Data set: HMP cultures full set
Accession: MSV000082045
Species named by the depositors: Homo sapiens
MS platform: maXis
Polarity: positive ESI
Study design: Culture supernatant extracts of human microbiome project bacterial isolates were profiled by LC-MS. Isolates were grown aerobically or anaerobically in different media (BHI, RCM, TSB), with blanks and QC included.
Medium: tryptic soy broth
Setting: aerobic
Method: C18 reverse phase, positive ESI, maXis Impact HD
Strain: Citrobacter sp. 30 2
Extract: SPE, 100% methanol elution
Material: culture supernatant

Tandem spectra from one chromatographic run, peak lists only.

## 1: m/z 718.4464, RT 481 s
> 81.0611 4
> 83.0655 6
> 85.0826 3
> 95.0611 3
> 97.0822 8
> 122.0727 2
> 149.1113 2
> 163.9798 9
> 212.8976 3
> 217.9738 2
> 239.2061 2
> 284.7700 3
> 285.7719 3
> 288.0353 3
> 294.2368 2
> 308.2467 3
> 328.2436 2
> 337.3081 3
> 415.1348 2
> 436.2294 3
> 443.7768 3
> 504.8044 2
> 529.6746 5
> 563.4131 2
> 563.4559 4
> 575.2841 3
> 575.9549 3
> 577.4456 100
> 577.5147 2
> 578.4512 26
> 578.5332 3
> 579.4562 4
> 581.4579 2
> 584.5382 3
> 715.3777 6
> 715.4203 12

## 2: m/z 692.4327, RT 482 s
> 83.0662 2
> 97.0807 3
> 123.0940 3
> 239.2025 3
> 280.2211 5
> 282.2387 3
> 283.2474 2
> 311.2110 2
> 313.2318 4
> 454.2328 4
> 549.4166 78
> 550.4216 24
> 551.4326 100
> 552.4338 44
> 553.4312 3
> 690.4148 3

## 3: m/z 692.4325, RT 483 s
> 81.0510 2
> 239.2010 3
> 280.2219 5
> 282.2434 6
> 313.2305 3
> 436.2304 2
> 454.2356 3
> 549.4160 75
> 550.4188 27
> 551.4318 100
> 552.4363 32
> 553.4366 11

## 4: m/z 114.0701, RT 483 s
> 80.9752 14
> 108.9927 12
> 114.0683 100

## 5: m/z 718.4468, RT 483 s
> 82.0537 3
> 83.0680 4
> 85.0341 2
> 95.0638 4
> 109.0787 4
> 111.0942 3
> 120.9451 3
> 121.0684 3
> 142.0021 2
> 149.1071 2
> 151.1315 3
> 163.9798 5
> 177.0880 3
> 177.1394 3
> 222.8417 3
> 239.1997 4
> 240.2071 5
> 282.2421 4
> 307.1889 2
> 308.2547 11
> 401.6891 2
> 401.7310 4
> 403.6958 2
> 500.8124 3
> 563.4307 3
> 574.4210 2
> 577.3727 3
> 577.4433 100
> 578.4488 28
> 579.4463 7
> 671.3694 2
> 672.3728 3
> 713.7769 3
> 714.3732 2
> 715.4210 9
> 716.4929 2

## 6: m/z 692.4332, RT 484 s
> 81.0492 3
> 97.0800 2
> 239.2042 4
> 280.2192 3
> 282.2432 9
> 313.2358 2
> 549.4168 65
> 550.4212 26
> 551.4323 100
> 552.4365 30
> 553.4351 4

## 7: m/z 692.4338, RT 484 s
> 85.0810 2
> 282.2422 8
> 283.2448 2
> 313.2352 5
> 549.4178 47
> 550.4220 25
> 551.4333 100
> 552.4365 34
> 553.4329 4

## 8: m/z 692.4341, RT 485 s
> 81.0513 3
> 95.0657 5
> 239.2025 4
> 280.2238 2
> 282.2421 6
> 313.2319 5
> 454.2371 3
> 549.4180 48
> 550.4216 19
> 551.4343 100
> 552.4365 37
> 553.4406 6

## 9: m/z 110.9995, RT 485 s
> 87.9858 33
> 88.9827 11
> 96.9909 100
> 97.1209 5
> 97.9880 89
> 98.9868 11
> 99.9985 13
> 100.9901 10
> 105.9938 66
> 106.9934 34
> 111.0000 15

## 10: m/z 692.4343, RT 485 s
> 81.0526 2
> 83.0674 5
> 85.0817 2
> 95.0657 4
> 109.0786 3
> 280.2238 2
> 281.2343 2
> 282.2409 8
> 311.2219 3
> 313.2311 4
> 454.2314 3
> 549.4192 45
> 550.4201 18
> 551.4337 100
> 552.4391 34
> 553.4377 7
> 554.4402 3

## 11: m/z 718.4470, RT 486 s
> 81.0546 3
> 83.0645 4
> 85.0815 3
> 95.0664 7
> 97.0818 3
> 98.9566 3
> 109.0666 3
> 109.0862 3
> 120.9366 3
> 121.0785 9
> 135.0960 3
> 163.9826 12
> 274.7958 3
> 282.2353 2
> 288.1731 3
> 297.1461 4
> 308.2487 8
> 309.2595 2
> 313.2424 3
> 338.9494 2
> 384.6701 4
> 394.1848 3
> 454.1787 3
> 564.4372 3
> 575.4378 3
> 576.4498 2
> 577.4450 100
> 578.4531 31
> 579.4517 6
> 672.3845 6
> 673.3998 2
> 675.3904 3
> 714.4099 5
> 715.4209 22
> 716.4235 11
> 718.4482 5

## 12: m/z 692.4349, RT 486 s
> 81.0499 3
> 83.0675 2
> 85.0806 2
> 95.0660 3
> 97.0808 2
> 109.0816 3
> 123.0943 3
> 280.2261 3
> 282.2425 8
> 283.2484 3
> 313.2360 4
> 454.2372 2
> 549.4196 33
> 550.4204 22
> 551.4333 100
> 552.4390 43
> 553.4395 4
